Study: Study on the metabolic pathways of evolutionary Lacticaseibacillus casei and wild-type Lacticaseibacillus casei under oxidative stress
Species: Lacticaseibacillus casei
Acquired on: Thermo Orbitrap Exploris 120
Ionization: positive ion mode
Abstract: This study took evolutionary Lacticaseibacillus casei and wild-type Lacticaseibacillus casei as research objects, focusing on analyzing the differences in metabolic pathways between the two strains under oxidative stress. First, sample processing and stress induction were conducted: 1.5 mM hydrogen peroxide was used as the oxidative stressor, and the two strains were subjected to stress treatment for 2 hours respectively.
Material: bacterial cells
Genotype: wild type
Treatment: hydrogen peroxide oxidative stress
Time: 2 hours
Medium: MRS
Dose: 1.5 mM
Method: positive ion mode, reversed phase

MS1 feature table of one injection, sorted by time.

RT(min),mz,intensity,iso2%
1.10,243.0975,1.4e7,-
1.10,276.1551,1.1e7,11
1.10,345.1769,6.0e6,-
1.10,422.2498,5.9e6,-
1.10,357.1768,5.3e6,-
1.10,225.0870,2.6e6,-
1.10,390.1872,2.4e6,-
1.11,152.0567,1.4e7,-
1.11,311.1238,5.6e6,-
1.12,414.1982,7.8e6,-
1.12,143.0814,2.8e6,-
1.12,138.0914,1.4e7,-
1.12,129.1023,1.0e7,-
1.12,552.1797,5.8e6,-
1.12,209.6366,5.6e6,-
1.12,443.1886,4.6e6,-
1.12,434.7171,4.0e6,-
1.12,355.1975,2.6e6,-
1.12,304.1867,2.1e6,-
1.12,479.2228,1.9e6,-
1.12,406.2065,7.9e6,-
1.12,400.1827,7.4e6,-
1.12,272.1604,6.7e6,-
1.12,406.1721,5.9e6,-
1.12,641.3367,5.5e6,-
1.12,495.2661,3.5e6,-
1.13,389.2025,2.1e6,-
1.13,248.1369,5.9e6,-
1.13,337.1605,4.2e6,-
1.13,215.1027,2.3e6,-
1.13,201.6265,2.2e6,-
1.14,320.1816,3.4e6,-
1.14,213.9797,2.3e6,-
1.14,544.2370,2.1e6,-
1.14,347.1926,7.4e6,-
1.14,359.1710,3.5e6,-
1.14,542.2570,3.3e6,-
1.14,258.1087,2.2e6,-
1.15,157.0971,4.5e6,-
1.15,607.7735,4.4e6,-
1.15,132.0656,4.0e6,-
1.15,562.2345,2.5e6,-
1.15,237.0870,1.3e7,-
1.15,201.0869,1.2e7,-
1.15,110.0200,7.9e6,-
1.15,90.0550,7.7e6,-
1.15,317.1821,4.7e6,-
1.15,111.0202,3.1e6,-
1.15,228.1161,3.0e6,-
1.15,98.9841,2.5e6,-
1.15,88.5091,2.0e6,-
1.16,100.0757,1.4e7,-
1.16,264.6606,1.0e7,-
1.16,98.5120,9.9e6,-
1.16,159.1128,7.6e6,-
1.16,290.1710,5.9e6,-
1.16,288.2029,4.4e6,-
1.16,219.1107,4.3e6,-
1.16,317.2183,4.3e6,-
1.16,392.2034,3.8e6,-
1.16,237.1346,3.6e6,-
1.16,286.1510,3.1e6,-
1.16,183.6103,2.9e6,-
1.16,687.2941,2.8e6,-
1.16,266.1235,2.7e6,-
1.16,188.1155,2.5e6,-
1.16,90.5070,2.5e6,-
1.16,253.1184,2.4e6,-
1.16,99.5122,2.4e6,-
1.16,408.2344,2.3e6,-
1.16,278.6637,2.0e6,-
1.16,528.3141,2.0e6,-
1.16,260.1604,1.3e7,-
1.16,230.1135,1.1e7,-
1.16,364.1616,3.6e6,-
1.16,374.6896,3.2e6,-
1.16,258.1333,2.7e6,-
1.16,456.2075,2.4e6,-
1.16,230.1384,2.2e6,-
1.16,161.0359,1.9e6,-
1.17,264.1442,2.0e6,-
1.17,133.0988,1.0e7,-
1.17,332.1815,4.3e6,-
1.18,343.1977,5.0e6,-
1.19,292.1655,4.3e6,-
1.19,448.2104,3.9e6,-
1.19,578.2970,2.2e6,-
1.20,190.1073,3.0e6,-
1.20,348.1764,2.5e6,-
1.20,232.0265,2.4e6,-
1.20,204.0866,2.0e6,-
1.21,301.1295,3.4e6,-
1.21,312.1206,3.3e6,-
1.21,389.2029,3.2e6,-
1.22,228.1706,8.0e6,-
1.22,199.1077,6.1e6,-
1.22,487.2511,3.6e6,-
1.22,306.1660,3.2e6,-
1.23,361.1718,7.9e6,-
1.23,342.1766,2.6e6,-
1.24,250.1530,2.9e6,-
1.24,232.1291,6.3e6,-
1.24,233.1132,4.8e6,-
1.24,205.1182,4.3e6,-
1.24,127.0502,2.8e6,-
1.24,98.9842,2.7e6,-
1.24,130.0500,2.3e6,-
1.24,81.5206,2.0e6,-
1.25,237.0870,1.3e7,-
1.25,313.1745,1.2e7,-
1.25,320.1454,3.0e6,-
1.25,219.1339,2.8e6,-
1.25,236.6416,2.0e6,-
1.25,230.1135,1.4e7,-
1.25,333.1767,2.5e6,-
1.26,110.0200,1.0e7,-
1.26,111.0202,4.1e6,-
1.26,290.1711,5.7e6,-
1.26,321.1722,2.3e6,-
1.27,383.2040,4.9e6,-
1.27,348.1766,2.5e6,-
1.27,573.2516,4.1e6,8
1.27,146.0812,3.3e6,-
1.27,262.1398,3.0e6,-
1.27,347.1927,2.7e6,-
1.28,173.1285,2.9e6,-
1.28,345.2498,3.4e6,-
1.29,212.1030,9.8e6,-
1.29,487.2150,2.7e6,-
1.29,222.6444,2.0e6,-
1.30,542.2571,2.5e6,-
1.30,320.1821,2.4e6,-
1.30,296.0329,9.6e6,-
1.30,473.7151,6.7e6,-
1.30,246.1449,5.9e6,-
1.30,246.2064,4.9e6,-
1.30,568.2727,3.5e6,-
1.30,255.0063,2.7e6,-
1.30,300.0041,2.7e6,-
1.30,423.1956,2.5e6,-
1.31,274.1762,9.8e6,-
1.31,264.1442,3.4e6,-
1.31,331.1978,2.9e6,-
1.31,187.1078,2.7e6,-
1.31,371.1563,2.6e6,-
1.31,485.2356,4.4e6,-
1.31,341.1821,2.1e6,-
1.32,303.1664,1.2e7,-
1.32,332.1817,7.6e6,-
1.32,430.1986,3.3e6,-
1.32,260.1605,2.9e6,-
1.33,558.2521,4.0e6,-
1.34,276.1553,6.9e6,-
1.34,318.1661,4.6e6,-
1.34,282.1911,2.8e6,-
1.34,190.1074,1.1e7,-
1.34,173.0784,3.7e6,-
1.34,284.6400,2.4e6,-
1.34,196.1543,2.1e6,-
1.34,199.9879,2.0e6,-
1.35,427.7094,7.3e6,-
1.35,175.0866,2.0e6,-
1.35,151.0965,8.0e6,-
1.35,98.5120,1.3e7,-
1.36,199.1077,2.3e6,-
1.36,88.5091,2.4e6,-
1.37,195.1232,3.1e6,-
1.37,361.1719,2.7e6,-
1.38,306.1660,5.2e6,-
1.38,357.2133,4.5e6,-
1.39,317.2184,2.1e6,-
1.39,173.1159,2.0e6,-
1.39,214.1186,2.0e6,-
1.39,320.1717,4.5e6,-
1.40,385.1956,1.3e7,-
1.42,203.1390,4.4e6,-
1.42,436.6903,2.0e6,-
1.42,228.1706,2.0e6,-
1.42,187.1441,3.2e6,-
1.43,304.1504,5.8e6,-
1.43,144.0656,2.0e6,-
1.44,297.1016,1.1e7,5
1.44,98.5120,1.4e7,-
1.44,365.1921,2.8e6,-
1.45,423.1971,2.6e6,-
1.46,440.2253,5.7e6,-
1.46,269.1132,2.7e6,-
1.46,600.2624,2.5e6,-
1.47,543.2410,7.1e6,5
1.47,587.2610,5.7e6,-
1.47,272.1240,4.1e6,-
1.48,630.2730,2.7e6,-
1.48,233.1131,2.3e6,-
1.49,213.0869,9.7e6,-
1.49,195.0764,2.8e6,-
1.49,290.1347,9.9e6,2
1.49,189.1233,1.1e7,-
1.49,263.1733,2.2e6,-
1.50,313.6483,3.7e6,-
1.50,473.2356,7.9e6,-
1.50,588.2635,4.3e6,-
1.51,351.1763,2.8e6,-
1.52,98.5120,1.4e7,-
1.52,245.0954,4.9e6,-
1.52,246.2064,3.1e6,-
1.52,276.1554,3.0e6,-
1.52,296.1242,2.9e6,-
1.53,337.1607,2.0e6,-
1.54,90.5070,4.0e6,-
1.54,335.6432,3.6e6,-
1.54,99.5122,3.1e6,-
1.54,359.1926,2.0e6,-
1.54,111.0202,4.2e6,-
1.55,278.6637,1.4e7,-
1.55,334.1610,3.2e6,-
1.57,375.1876,3.0e6,-
1.57,98.5120,1.4e7,-
1.58,345.2133,4.7e6,-
1.59,346.1973,4.6e6,-
1.59,253.1183,4.2e6,-
1.62,443.2250,3.3e6,-
1.63,144.0478,2.3e6,-
1.63,256.1768,8.4e6,-
1.64,317.1821,4.4e6,-
1.64,334.1610,3.3e6,-
1.64,400.2191,2.9e6,-
1.66,631.2759,2.1e6,11
1.66,226.1186,2.1e6,-
1.66,304.1504,4.4e6,-
1.66,430.2297,2.7e6,-
1.67,98.5120,1.4e7,-
1.67,401.6882,3.2e6,-
1.70,182.0812,7.6e6,-
1.70,531.2411,1.0e7,5
1.70,283.1288,5.0e6,-
1.71,88.5091,2.7e6,-
1.71,318.1661,2.1e6,-
1.71,260.1605,2.1e6,-
1.71,251.1026,1.9e6,-
1.71,294.1448,3.5e6,-
1.74,99.0441,4.5e6,-
1.74,212.0004,2.6e6,8
1.74,385.2198,1.9e6,-
1.76,276.1554,3.9e6,-
1.78,254.6475,2.9e6,-
1.78,297.1083,2.5e6,-
1.78,351.1763,2.1e6,-
1.78,485.2357,4.5e6,4
1.78,343.1976,3.5e6,-
1.80,247.1288,7.1e6,-
1.81,113.9637,3.3e6,-
1.81,298.1146,2.0e6,-
1.82,157.0972,4.2e6,-
1.84,318.2025,2.1e6,-
1.84,141.9586,6.7e6,-
1.86,98.5121,1.4e7,-
1.86,141.9587,6.7e6,-
1.86,480.2253,5.7e6,-
1.86,77.9988,2.2e6,-
1.86,347.1927,8.2e6,2
1.87,199.1078,4.5e6,-
1.88,416.1960,2.9e6,-
1.88,276.1555,3.9e6,-
1.90,297.1084,2.0e6,-
1.91,281.1134,2.3e6,-
1.91,238.1243,2.0e6,-
1.92,345.2248,2.2e6,-
1.92,158.9613,1.1e7,-
1.92,132.1020,9.6e6,-
1.92,141.9587,7.5e6,-
1.92,186.9563,6.0e6,-
1.92,290.1712,5.1e6,-
1.92,329.1821,4.4e6,-
1.92,113.9637,3.5e6,-
1.92,90.0084,2.8e6,-
1.94,86.0965,3.5e6,-
1.94,209.1265,2.3e6,-
1.95,260.1605,7.9e6,-
1.95,253.1296,5.0e6,-
1.97,348.1766,3.1e6,-
1.97,199.1134,2.1e6,-
1.97,366.2137,4.0e6,-
1.97,282.1196,2.1e6,-
1.99,499.2514,2.6e6,-
2.00,209.0921,2.0e6,-
2.01,132.1019,7.3e6,-
2.01,359.2290,3.7e6,-
2.02,318.1660,4.0e6,-
2.02,110.0200,9.9e6,-
2.02,288.1918,8.5e6,-
2.02,182.9852,8.0e6,-
2.03,98.5120,1.5e7,-
2.03,246.1448,6.7e6,-
2.03,334.1610,2.6e6,-
2.04,332.1815,6.2e6,-
2.04,318.2024,3.5e6,-
2.05,320.1816,6.3e6,-
2.05,362.1922,2.8e6,-
2.06,310.1285,1.1e7,-
2.06,568.2728,2.3e6,-
2.07,131.0491,8.7e6,-
2.07,167.0833,5.5e6,-
2.07,168.0930,5.5e6,-
2.07,103.0542,1.0e7,-
2.07,149.0597,9.8e6,-
2.07,167.0836,4.9e6,-
2.07,331.1650,2.0e6,-
2.08,390.1873,3.7e6,-
2.08,290.1709,3.5e6,-
2.08,219.1340,2.9e6,-
2.08,714.2348,2.4e6,-
2.08,103.0542,1.2e7,-
2.08,470.2357,1.2e7,-
2.08,132.1019,5.0e6,-
2.08,181.0969,4.8e6,-
2.08,266.0111,4.0e6,-
2.08,107.0491,4.0e6,-
2.08,376.1016,3.4e6,-
2.08,550.1627,2.6e6,-
2.08,549.1558,2.6e6,-
2.09,237.6370,2.0e6,-
2.10,227.1024,2.6e6,-
2.11,431.2247,1.4e7,5
2.11,556.2725,2.4e6,-
2.11,276.1554,2.3e6,-
2.11,120.0857,2.3e6,-
2.12,304.1866,2.5e6,-
2.13,348.1765,3.4e6,-
2.13,322.1740,2.5e6,-
2.13,511.2510,5.1e6,6
2.13,170.1005,2.2e6,-
2.14,141.9586,6.8e6,-
2.14,473.2353,3.0e6,-
2.16,318.1659,4.8e6,-
2.16,90.5069,2.9e6,-
2.16,361.1717,2.3e6,-
2.16,86.0964,1.9e6,-
2.17,98.5120,1.4e7,-
2.18,90.0084,2.6e6,-
2.19,77.9988,2.2e6,-
2.20,237.0869,5.1e6,-
2.23,120.0808,8.1e6,-
2.24,303.1663,2.4e6,-
2.24,98.5120,1.4e7,-
2.24,290.1711,4.9e6,-
2.24,249.6189,3.1e6,-
2.24,260.1605,2.7e6,-
2.27,389.2033,2.1e6,-
2.29,110.0200,9.4e6,-
2.29,203.1391,2.2e6,-
2.30,246.1449,5.8e6,-
2.31,334.1611,4.5e6,-
2.31,88.5091,2.5e6,-
2.33,141.9587,6.3e6,-
2.33,286.1763,3.2e6,-
2.33,480.2253,2.5e6,-
2.33,259.1527,2.4e6,-
2.35,348.1767,4.9e6,-
2.38,290.1711,2.8e6,-
2.39,98.5120,1.3e7,-
2.39,390.1868,2.3e6,-
2.40,469.2406,2.0e6,-
2.40,99.5123,2.4e6,-
2.41,373.2083,2.3e6,-
2.41,224.0917,2.9e6,-
2.43,98.5120,1.3e7,-
2.45,317.1820,1.3e7,2
2.46,288.1918,4.5e6,-
2.46,332.1815,3.9e6,-
2.46,219.1339,5.7e6,-
2.46,233.1495,2.3e6,-
2.46,430.2296,3.5e6,-
2.46,162.1488,2.2e6,-
2.47,143.1179,4.6e6,-
2.49,334.1973,3.9e6,-
2.49,152.0706,1.9e6,-
2.51,295.1289,6.8e6,-
2.52,445.2407,2.9e6,-
2.53,274.1761,3.1e6,-
2.53,171.1128,2.2e6,-
2.54,98.5120,1.2e7,-
2.55,320.1817,4.2e6,-
2.55,311.1238,3.7e6,-
2.55,246.1448,2.7e6,-
2.55,303.1664,2.2e6,-
2.59,98.5120,1.1e7,-
2.59,318.1661,5.0e6,-
2.59,392.0967,1.9e6,-
2.60,209.0921,5.1e6,-
2.61,247.1288,9.1e6,-
2.61,243.1339,2.3e6,-
2.61,215.1026,2.0e6,-
2.62,261.1445,4.9e6,-
2.63,173.1285,2.5e6,-
2.68,394.6986,5.6e6,-
2.68,400.2192,8.4e6,3
2.69,162.1489,5.8e6,-
2.69,387.2240,1.9e6,-
2.71,261.0904,2.0e6,-
2.71,613.2945,3.1e6,7
